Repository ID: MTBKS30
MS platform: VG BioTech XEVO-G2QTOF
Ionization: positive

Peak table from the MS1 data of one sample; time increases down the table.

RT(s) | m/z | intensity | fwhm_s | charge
653 | 223.989 | 5.2e2 | 2 | -
653 | 445.121 | 3.6e2 | 1 | -
653 | 224.169 | 5.4e2 | 2 | -
653 | 153.127 | 5.3e2 | 2 | -
653 | 503.329 | 3.3e2 | 1 | -
653 | 111.522 | 3.1e2 | 2 | -
653 | 249.258 | 8.0e2 | 3 | -
653 | 297.240 | 5.2e2 | 1 | -
653 | 171.152 | 4.3e2 | 1 | -
654 | 503.339 | 4.7e2 | 1 | 1
654 | 591.389 | 3.6e2 | 2 | -
654 | 438.381 | 3.4e2 | 3 | -
654 | 123.118 | 3.2e2 | 1 | -
654 | 263.240 | 3.0e2 | 2 | -
654 | 227.199 | 3.4e2 | 3 | -
654 | 411.209 | 3.1e2 | 1 | -
654 | 723.458 | 2.9e2 | 3 | -
654 | 299.252 | 2.9e2 | 1 | -
654 | 465.383 | 4.8e2 | 1 | -
654 | 547.367 | 4.2e2 | 1 | -
654 | 265.252 | 4.7e2 | 2 | 1
654 | 465.366 | 2.9e2 | 1 | -
654 | 279.234 | 5.8e2 | 4 | -
654 | 284.261 | 5.3e2 | 2 | -
654 | 459.315 | 4.9e2 | 3 | -
654 | 223.991 | 3.7e2 | 2 | -
654 | 373.265 | 3.6e2 | 3 | -
654 | 153.129 | 6.0e2 | 3 | -
654 | 279.230 | 5.2e2 | 3 | -
654 | 482.405 | 5.2e2 | 2 | -
654 | 509.407 | 3.1e2 | 2 | -
656 | 255.232 | 6.8e2 | 5 | -
656 | 526.429 | 3.8e2 | 3 | -
656 | 171.149 | 6.9e2 | 1 | -
656 | 333.302 | 5.5e2 | 2 | -
656 | 371.254 | 4.8e2 | 2 | -
656 | 415.290 | 3.1e2 | 3 | -
656 | 378.354 | 3.1e2 | 1 | -
656 | 89.506 | 3.0e2 | 2 | -
656 | 297.246 | 6.6e2 | 5 | -
656 | 459.319 | 4.6e2 | 1 | -
656 | 235.207 | 3.0e2 | 3 | -
656 | 317.206 | 3.2e2 | 1 | -
656 | 633.426 | 3.2e2 | 1 | -
656 | 459.331 | 3.1e2 | 1 | -
656 | 616.411 | 5.6e2 | 3 | -
656 | 167.107 | 4.0e2 | 2 | -
656 | 591.383 | 3.3e2 | 3 | -
656 | 382.250 | 3.0e2 | 1 | -
657 | 383.260 | 4.1e2 | 3 | -
657 | 265.249 | 3.4e2 | 1 | -
657 | 526.428 | 4.8e2 | 0 | -
657 | 182.986 | 3.5e2 | 1 | -
657 | 415.276 | 3.2e2 | 1 | -
657 | 635.422 | 3.1e2 | 1 | -
657 | 617.420 | 5.4e2 | 1 | 1
657 | 599.398 | 5.3e2 | 2 | -
657 | 421.349 | 4.0e2 | 1 | -
657 | 570.461 | 3.7e2 | 1 | -
657 | 315.198 | 3.6e2 | 1 | -
657 | 614.489 | 3.5e2 | 2 | -
657 | 503.342 | 3.3e2 | 1 | -
657 | 679.438 | 3.1e2 | 1 | -
657 | 599.424 | 5.1e2 | 1 | -
657 | 381.243 | 4.9e2 | 1 | -
657 | 249.256 | 6.0e2 | 3 | -
657 | 547.366 | 5.9e2 | 1 | -
657 | 109.101 | 3.3e2 | 6 | -
657 | 153.138 | 3.3e2 | 1 | -
657 | 182.962 | 3.0e2 | 1 | -
657 | 503.332 | 5.2e2 | 2 | -
657 | 102.127 | 4.1e2 | 6 | -
657 | 526.431 | 4.1e2 | 1 | -
657 | 465.375 | 3.0e2 | 3 | -
657 | 100.076 | 3.9e2 | 2 | -
657 | 317.215 | 3.3e2 | 1 | -
658 | 153.126 | 5.2e2 | 6 | -
658 | 279.229 | 4.0e2 | 1 | -
658 | 526.437 | 3.7e2 | 1 | -
658 | 415.283 | 4.4e2 | 3 | -
658 | 249.259 | 6.5e2 | 1 | -
658 | 482.407 | 4.9e2 | 3 | -
658 | 128.106 | 4.2e2 | 2 | -
658 | 599.404 | 3.1e2 | 1 | -
658 | 421.356 | 4.5e2 | 1 | -
658 | 285.273 | 4.3e2 | 1 | -
658 | 549.177 | 4.0e2 | 2 | -
658 | 635.408 | 2.9e2 | 1 | -
658 | 255.229 | 6.0e2 | 1 | -
658 | 268.079 | 3.8e2 | 1 | -
658 | 297.247 | 3.8e2 | 0 | -
658 | 279.094 | 3.3e2 | 2 | -
659 | 570.459 | 2.9e2 | 1 | -
659 | 295.225 | 3.3e2 | 1 | -
659 | 421.343 | 3.1e2 | 1 | -
659 | 130.159 | 3.5e2 | 2 | -
659 | 268.269 | 7.1e2 | 2 | -
659 | 171.150 | 5.9e2 | 2 | -
659 | 438.380 | 4.4e2 | 2 | -
659 | 282.248 | 3.7e2 | 2 | -
659 | 151.097 | 3.1e2 | 2 | -
659 | 422.387 | 3.4e2 | 3 | -
659 | 179.068 | 4.0e2 | 1 | -
659 | 223.987 | 3.1e2 | 1 | -
660 | 279.226 | 4.6e2 | 1 | -
660 | 124.084 | 3.1e2 | 2 | -
660 | 371.256 | 3.8e2 | 2 | -
660 | 181.127 | 3.2e2 | 1 | -
660 | 503.323 | 3.0e2 | 1 | -
660 | 109.102 | 3.0e2 | 1 | -
660 | 297.238 | 5.0e2 | 2 | -
660 | 249.262 | 3.9e2 | 1 | -
660 | 236.144 | 3.4e2 | 2 | -
660 | 128.103 | 4.0e2 | 2 | -
660 | 235.181 | 3.9e2 | 2 | -
660 | 268.083 | 3.2e2 | 1 | -
660 | 153.140 | 3.5e2 | 1 | -
660 | 207.159 | 3.4e2 | 1 | -
661 | 282.254 | 4.0e2 | 3 | -
661 | 225.173 | 3.2e2 | 0 | -
661 | 268.081 | 2.9e2 | 1 | -
661 | 254.153 | 3.8e2 | 3 | -
661 | 284.262 | 7.1e2 | 1 | -
661 | 297.243 | 5.8e2 | 1 | -
661 | 295.223 | 4.1e2 | 2 | -
661 | 377.321 | 3.5e2 | 1 | -
661 | 128.106 | 6.5e2 | 3 | -
661 | 240.156 | 3.7e2 | 2 | -
661 | 279.230 | 5.2e2 | 2 | -
661 | 255.233 | 4.9e2 | 4 | -
661 | 249.256 | 4.0e2 | 1 | -
661 | 279.234 | 5.4e2 | 5 | -
661 | 112.017 | 4.7e2 | 3 | -
662 | 171.148 | 7.9e2 | 9 | -
662 | 503.344 | 2.9e2 | 1 | -
662 | 356.361 | 5.6e2 | 1 | -
662 | 356.353 | 7.1e2 | 3 | -
662 | 268.268 | 4.3e2 | 2 | -
662 | 265.250 | 2.9e2 | 3 | -
662 | 171.155 | 3.2e2 | 1 | -
663 | 356.346 | 6.3e2 | 1 | -
663 | 563.192 | 4.0e2 | 2 | -
663 | 542.257 | 3.2e2 | 1 | -
663 | 124.086 | 6.0e2 | 1 | -
663 | 255.228 | 3.9e2 | 2 | -
663 | 268.082 | 4.6e2 | 2 | -
663 | 207.155 | 4.4e2 | 1 | -
663 | 104.110 | 3.6e2 | 1 | -
663 | 257.264 | 3.3e2 | 1 | -
663 | 254.152 | 3.2e2 | 1 | -
663 | 339.326 | 3.1e2 | 1 | -
663 | 245.115 | 2.9e2 | 2 | -
663 | 142.095 | 3.0e2 | 5 | -
663 | 187.127 | 2.9e2 | 1 | -
663 | 285.221 | 3.8e2 | 2 | -
663 | 225.168 | 3.3e2 | 1 | -
664 | 100.075 | 4.7e2 | 3 | -
664 | 315.254 | 3.6e2 | 1 | -
664 | 240.162 | 3.4e2 | 1 | -
664 | 356.346 | 5.6e2 | 1 | -
664 | 240.154 | 3.6e2 | 1 | -
664 | 225.171 | 3.1e2 | 1 | -
664 | 339.338 | 6.5e2 | 1 | -
664 | 181.124 | 3.1e2 | 0 | -
664 | 268.269 | 4.2e2 | 1 | -
664 | 249.258 | 2.9e2 | 2 | -
664 | 591.381 | 2.9e2 | 1 | -
664 | 153.137 | 4.3e2 | 2 | -
665 | 297.242 | 4.2e2 | 2 | -
665 | 271.283 | 5.9e2 | 1 | -
665 | 153.127 | 3.5e2 | 2 | -
665 | 236.142 | 4.9e2 | 1 | -
665 | 207.155 | 4.0e2 | 2 | -
665 | 255.229 | 3.5e2 | 1 | -
665 | 170.098 | 3.1e2 | 2 | -
665 | 136.021 | 4.2e2 | 1 | -
665 | 279.229 | 3.9e2 | 1 | -
666 | 339.350 | 3.0e2 | 1 | -
666 | 254.151 | 3.7e2 | 2 | -
666 | 251.182 | 3.5e2 | 1 | -
666 | 279.234 | 3.3e2 | 1 | -
666 | 130.156 | 3.4e2 | 2 | -
666 | 235.177 | 4.6e2 | 1 | -
666 | 293.214 | 3.3e2 | 1 | -
666 | 377.233 | 3.3e2 | 2 | -
666 | 295.222 | 3.2e2 | 1 | -
667 | 187.128 | 3.4e2 | 2 | -
667 | 284.266 | 3.1e2 | 1 | -
667 | 124.089 | 4.4e2 | 1 | -
667 | 279.228 | 3.7e2 | 1 | -
667 | 338.347 | 4.5e2 | 1 | -
667 | 240.165 | 3.5e2 | 1 | -
667 | 240.153 | 4.0e2 | 1 | -
667 | 282.268 | 7.2e2 | 1 | -
667 | 620.241 | 6.9e2 | 0 | -
667 | 225.166 | 5.3e2 | 1 | -
667 | 611.327 | 3.5e2 | 1 | -
667 | 267.261 | 4.9e2 | 1 | -
667 | 284.290 | 3.0e2 | 1 | -
667 | 153.139 | 4.2e2 | 2 | -
667 | 149.025 | 4.9e2 | 1 | -
667 | 391.281 | 3.1e2 | 1 | -
667 | 146.979 | 6.8e2 | 6 | -
667 | 142.093 | 3.2e2 | 1 | -
668 | 281.252 | 5.8e2 | 1 | -
668 | 235.180 | 4.6e2 | 2 | -
668 | 267.271 | 7.4e2 | 2 | -
668 | 256.264 | 4.6e2 | 2 | -
668 | 226.179 | 3.2e2 | 1 | -
668 | 225.163 | 3.1e2 | 1 | -
668 | 130.157 | 4.5e2 | 0 | -
668 | 338.340 | 6.8e2 | 1 | 1
668 | 621.268 | 6.6e2 | 1 | -
668 | 149.021 | 4.4e2 | 3 | -
668 | 142.098 | 4.4e2 | 2 | -
668 | 102.124 | 3.8e2 | 1 | -
668 | 236.145 | 4.4e2 | 1 | -
669 | 279.232 | 3.5e2 | 2 | -
669 | 297.237 | 3.5e2 | 1 | -
669 | 293.211 | 2.9e2 | 2 | -
669 | 130.162 | 4.9e2 | 1 | -
669 | 225.172 | 3.6e2 | 1 | -
669 | 181.122 | 3.5e2 | 1 | -
669 | 270.282 | 3.4e2 | 1 | -
669 | 136.020 | 3.1e2 | 3 | -
669 | 283.255 | 3.9e2 | 2 | -
669 | 599.413 | 3.2e2 | 1 | -
669 | 100.076 | 3.7e2 | 3 | -
669 | 149.024 | 4.7e2 | 2 | -
669 | 187.124 | 3.5e2 | 3 | -
670 | 207.160 | 4.6e2 | 1 | -
670 | 338.335 | 3.6e2 | 1 | -
670 | 170.094 | 3.1e2 | 1 | -
670 | 153.132 | 4.6e2 | 2 | -
670 | 171.149 | 8.2e2 | 6 | -
670 | 283.263 | 6.4e2 | 2 | -
670 | 338.347 | 4.8e2 | 1 | -
670 | 198.148 | 3.1e2 | 1 | -
670 | 279.228 | 3.0e2 | 1 | -
670 | 240.162 | 4.5e2 | 4 | -
670 | 143.125 | 3.1e2 | 1 | -
670 | 295.228 | 2.9e2 | 1 | -
671 | 592.269 | 5.9e2 | 1 | -
671 | 283.271 | 3.0e2 | 1 | -
671 | 283.259 | 3.7e2 | 1 | -
671 | 354.413 | 2.9e2 | 2 | -
671 | 592.260 | 5.4e2 | 1 | -
671 | 124.089 | 5.1e2 | 0 | -
671 | 236.139 | 4.0e2 | 1 | -
671 | 338.340 | 3.9e2 | 2 | -
671 | 591.256 | 3.6e2 | 1 | -
671 | 256.262 | 3.9e2 | 2 | -
671 | 225.172 | 3.7e2 | 2 | -
672 | 525.232 | 3.0e2 | 2 | -
672 | 338.345 | 4.0e2 | 1 | -
672 | 100.075 | 4.0e2 | 4 | -
673 | 354.419 | 3.4e2 | 1 | -
673 | 124.082 | 2.9e2 | 1 | -
673 | 146.982 | 6.9e2 | 1 | -
673 | 272.276 | 5.8e2 | 1 | -
673 | 240.159 | 6.5e2 | 2 | -
673 | 254.153 | 4.5e2 | 8 | -
673 | 207.155 | 3.8e2 | 1 | -
673 | 149.024 | 3.5e2 | 2 | -
673 | 289.139 | 3.4e2 | 1 | -
673 | 270.276 | 4.4e2 | 1 | -
673 | 267.269 | 3.1e2 | 1 | -
673 | 281.248 | 5.7e2 | 2 | -
673 | 102.074 | 3.3e2 | 3 | -
673 | 593.262 | 3.9e2 | 1 | -
673 | 153.136 | 6.5e2 | 1 | -
673 | 184.985 | 3.7e2 | 1 | -
673 | 235.177 | 4.2e2 | 1 | -
673 | 187.125 | 2.9e2 | 1 | -
674 | 207.159 | 3.6e2 | 2 | -
674 | 235.181 | 3.5e2 | 2 | -
674 | 499.099 | 3.4e2 | 2 | -
674 | 172.115 | 3.3e2 | 1 | -
674 | 225.168 | 5.1e2 | 7 | -
674 | 501.106 | 4.0e2 | 1 | -
674 | 170.100 | 3.7e2 | 1 | -
674 | 142.097 | 3.3e2 | 5 | -
674 | 270.281 | 4.1e2 | 1 | -
674 | 202.181 | 4.1e2 | 2 | -
675 | 181.120 | 3.3e2 | 2 | -
675 | 170.098 | 3.6e2 | 1 | -
675 | 245.113 | 4.5e2 | 2 | -
675 | 236.139 | 3.1e2 | 1 | -
676 | 226.179 | 3.5e2 | 2 | -
676 | 236.145 | 3.6e2 | 1 | -
676 | 130.159 | 5.3e2 | 4 | -
676 | 281.248 | 2.9e2 | 1 | -
676 | 254.158 | 3.2e2 | 2 | -
676 | 283.263 | 3.7e2 | 1 | -
676 | 235.183 | 3.0e2 | 1 | -
677 | 226.179 | 2.9e2 | 1 | -
677 | 184.985 | 3.0e2 | 2 | -
677 | 240.158 | 5.4e2 | 5 | -
677 | 102.074 | 3.0e2 | 1 | -
677 | 525.225 | 3.8e2 | 2 | -
678 | 240.162 | 4.0e2 | 1 | -
678 | 202.177 | 3.4e2 | 1 | -
678 | 187.126 | 3.3e2 | 3 | -
678 | 149.025 | 3.2e2 | 1 | -
678 | 153.137 | 6.1e2 | 6 | 1
678 | 245.112 | 3.2e2 | 1 | -
678 | 525.207 | 3.0e2 | 1 | -
678 | 385.351 | 3.3e2 | 4 | -
678 | 289.141 | 3.9e2 | 1 | -
679 | 423.306 | 5.8e2 | 1 | -
679 | 207.158 | 3.4e2 | 1 | -
679 | 335.196 | 2.9e2 | 2 | -
679 | 234.964 | 3.4e2 | 4 | -
679 | 525.230 | 3.2e2 | 0 | 1
679 | 599.411 | 3.1e2 | 2 | -
679 | 158.118 | 3.6e2 | 1 | -
679 | 142.094 | 3.5e2 | 1 | -
679 | 124.086 | 6.9e2 | 5 | -
680 | 225.167 | 4.6e2 | 3 | -
680 | 202.179 | 3.1e2 | 2 | -
680 | 565.150 | 2.9e2 | 2 | -
680 | 349.179 | 3.6e2 | 3 | -
680 | 245.115 | 4.9e2 | 3 | -
680 | 235.181 | 3.9e2 | 2 | -
680 | 225.164 | 3.4e2 | 1 | -
680 | 236.146 | 3.5e2 | 1 | -
680 | 289.143 | 2.9e2 | 2 | -
680 | 184.986 | 3.0e2 | 1 | -
681 | 384.353 | 5.6e2 | 1 | -
681 | 271.276 | 3.4e2 | 1 | -
681 | 281.249 | 3.1e2 | 1 | -
681 | 240.159 | 5.2e2 | 3 | -
681 | 339.350 | 3.6e2 | 1 | -
681 | 153.141 | 4.6e2 | 2 | -
681 | 339.334 | 3.1e2 | 1 | -
681 | 184.135 | 2.9e2 | 1 | -
681 | 236.142 | 4.4e2 | 1 | -
681 | 254.151 | 3.2e2 | 2 | -
681 | 235.176 | 3.0e2 | 1 | -
682 | 171.150 | 6.1e2 | 2 | -
682 | 149.022 | 3.0e2 | 3 | -
682 | 251.187 | 3.0e2 | 1 | -
682 | 236.963 | 4.1e2 | 3 | -
682 | 170.094 | 3.8e2 | 3 | -
682 | 171.148 | 6.3e2 | 10 | -
682 | 112.017 | 3.1e2 | 0 | -
682 | 240.159 | 5.9e2 | 1 | -
682 | 354.406 | 3.4e2 | 1 | -
683 | 289.140 | 4.5e2 | 1 | -
683 | 367.189 | 3.5e2 | 2 | -
683 | 422.315 | 3.4e2 | 2 | -
683 | 339.346 | 4.6e2 | 1 | -
683 | 236.146 | 4.4e2 | 1 | -
683 | 351.198 | 3.6e2 | 1 | -
683 | 289.143 | 4.3e2 | 1 | -
683 | 233.079 | 3.4e2 | 1 | -
683 | 349.174 | 3.3e2 | 3 | -
683 | 202.183 | 3.2e2 | 0 | -
683 | 236.142 | 4.3e2 | 1 | -
684 | 143.126 | 3.9e2 | 4 | -
684 | 254.158 | 3.7e2 | 1 | -
684 | 289.139 | 5.1e2 | 1 | -
684 | 645.255 | 2.9e2 | 2 | -
684 | 525.227 | 3.8e2 | 1 | -
684 | 251.184 | 3.1e2 | 2 | -
684 | 130.161 | 3.6e2 | 1 | -
685 | 236.963 | 3.7e2 | 1 | -
685 | 525.218 | 4.7e2 | 3 | -
685 | 225.168 | 3.9e2 | 2 | -
685 | 367.185 | 3.6e2 | 3 | -
685 | 236.140 | 3.2e2 | 1 | -
685 | 254.151 | 2.9e2 | 1 | -
685 | 240.159 | 3.4e2 | 2 | -
685 | 234.962 | 3.1e2 | 4 | -
685 | 289.151 | 3.0e2 | 1 | -
685 | 245.115 | 6.2e2 | 5 | -
685 | 207.157 | 3.3e2 | 3 | -
687 | 225.165 | 4.3e2 | 2 | -
687 | 354.406 | 4.3e2 | 3 | -
687 | 351.185 | 3.2e2 | 2 | -
687 | 335.202 | 3.1e2 | 2 | -
687 | 236.142 | 5.5e2 | 2 | -
687 | 338.347 | 5.3e2 | 1 | -
687 | 289.143 | 4.2e2 | 3 | -
687 | 254.154 | 3.9e2 | 4 | -
687 | 171.142 | 3.2e2 | 1 | -
687 | 335.197 | 4.3e2 | 1 | -
688 | 124.090 | 3.9e2 | 2 | -
688 | 112.019 | 3.5e2 | 1 | -
688 | 367.182 | 3.5e2 | 1 | -
688 | 240.162 | 3.4e2 | 1 | -
688 | 207.161 | 2.9e2 | 2 | -
688 | 236.140 | 5.5e2 | 1 | -
688 | 245.112 | 5.4e2 | 2 | -
688 | 184.134 | 3.4e2 | 1 | -
688 | 525.223 | 5.3e2 | 1 | -
688 | 130.157 | 4.0e2 | 1 | -
688 | 149.020 | 7.5e2 | 1 | -
688 | 282.291 | 4.4e2 | 1 | -
688 | 143.125 | 3.0e2 | 2 | -
